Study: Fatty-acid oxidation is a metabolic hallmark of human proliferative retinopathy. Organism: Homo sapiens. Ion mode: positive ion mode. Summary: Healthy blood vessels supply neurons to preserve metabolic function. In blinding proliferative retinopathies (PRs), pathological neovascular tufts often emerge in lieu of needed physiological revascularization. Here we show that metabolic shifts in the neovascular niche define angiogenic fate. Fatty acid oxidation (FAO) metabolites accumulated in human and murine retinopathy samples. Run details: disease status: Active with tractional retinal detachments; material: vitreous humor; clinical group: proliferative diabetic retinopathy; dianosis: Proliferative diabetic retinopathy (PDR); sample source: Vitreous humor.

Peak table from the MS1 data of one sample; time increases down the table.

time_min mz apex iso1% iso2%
4.39 192.087 1.5e5 - -
4.40 85.028 2.2e6 5 -
4.40 127.039 1.3e6 - -
4.40 330.082 1.6e5 - -
4.40 170.970 1.5e5 - -
4.41 266.069 2.4e5 - -
4.41 386.146 2.0e5 - -
4.41 658.510 1.8e5 - -
4.42 302.071 7.5e5 - -
4.42 415.211 4.1e5 - -
4.42 672.525 2.3e5 - -
4.42 214.085 1.9e5 - -
4.43 100.076 1.5e6 5 -
4.45 231.088 5.8e5 12 -
4.46 283.129 2.6e5 - -
4.46 259.165 1.5e5 - -
4.47 158.045 2.2e6 - -
4.47 88.039 6.6e5 - -
4.47 116.034 2.8e5 - -
4.47 159.030 2.1e5 - -
4.48 185.092 3.3e5 - -
4.48 169.061 2.3e5 - -
4.49 121.072 8.7e5 - -
4.50 274.122 3.0e5 - -
4.50 148.060 2.7e5 - -
4.51 190.071 9.5e5 8 -
4.51 550.628 7.1e5 38 11
4.51 271.165 6.5e5 14 -
4.51 172.060 4.4e5 - -
4.51 363.144 3.1e5 23 -
4.52 199.082 1.2e6 7 -
4.52 230.048 2.6e5 - -
4.52 114.066 2.0e5 - -
4.52 187.071 1.9e5 - -
4.52 199.168 1.8e5 - -
4.52 247.083 1.5e5 - -
4.52 139.050 9.4e5 - -
4.52 159.117 7.6e5 12 -
4.52 248.059 6.9e5 - -
4.52 171.088 5.8e5 10 -
4.52 273.168 4.1e5 18 -
4.52 220.081 2.2e5 - -
4.52 522.597 2.0e5 43 -
4.52 390.139 1.9e5 - -
4.52 331.227 1.9e5 - -
4.52 295.206 1.5e5 - -
4.53 205.122 1.8e5 - -
4.53 346.067 1.4e5 - -
4.54 155.070 2.8e5 - -
4.55 80.948 3.1e5 - -
4.56 147.076 1.6e6 - -
4.56 129.066 1.6e6 - -
4.56 142.061 8.6e5 - -
4.56 99.044 2.8e5 - -
4.56 269.059 2.5e5 - -
4.56 296.115 2.0e5 - -
4.57 139.050 1.8e6 - -
4.57 127.039 1.4e6 - -
4.57 230.248 3.7e5 16 -
4.57 159.076 1.6e5 - -
4.58 182.045 8.4e5 9 24
4.58 326.378 3.0e5 - -
4.58 101.071 2.3e5 - -
4.58 157.050 1.8e5 - -
4.58 72.081 1.7e5 - -
4.59 145.049 1.2e6 7 -
4.59 332.331 1.1e6 25 -
4.59 97.028 8.7e5 6 -
4.59 262.180 8.4e5 16 -
4.59 99.080 4.9e5 - -
4.59 360.362 3.5e5 - -
4.59 210.097 3.1e5 - -
4.59 270.315 1.9e5 - -
4.59 151.168 1.7e5 - -
4.59 91.054 1.4e6 3 -
4.59 265.109 9.8e5 - -
4.59 186.222 7.1e5 14 -
4.59 304.300 6.6e5 - -
4.59 109.028 5.0e5 - -
4.59 298.347 3.8e5 26 -
4.59 258.064 3.7e5 - -
4.59 376.267 3.2e5 24 -
4.59 402.106 3.2e5 - -
4.59 320.204 2.8e5 - -
4.59 343.095 2.6e5 - -
4.59 153.029 2.1e5 - -
4.59 214.253 1.9e5 - -
4.59 242.284 1.8e5 - -
4.59 258.279 1.4e5 - -
4.60 251.047 3.5e5 - -
4.60 76.039 3.3e5 - -
4.60 368.425 2.9e5 - -
4.60 271.146 2.2e5 - -
4.60 152.065 2.0e5 - -
4.60 282.993 2.0e5 - -
4.60 81.033 2.0e5 - -
4.60 175.060 1.5e5 - -
4.61 198.097 1.9e6 - -
4.61 208.027 1.7e6 - -
4.61 180.087 1.3e6 - -
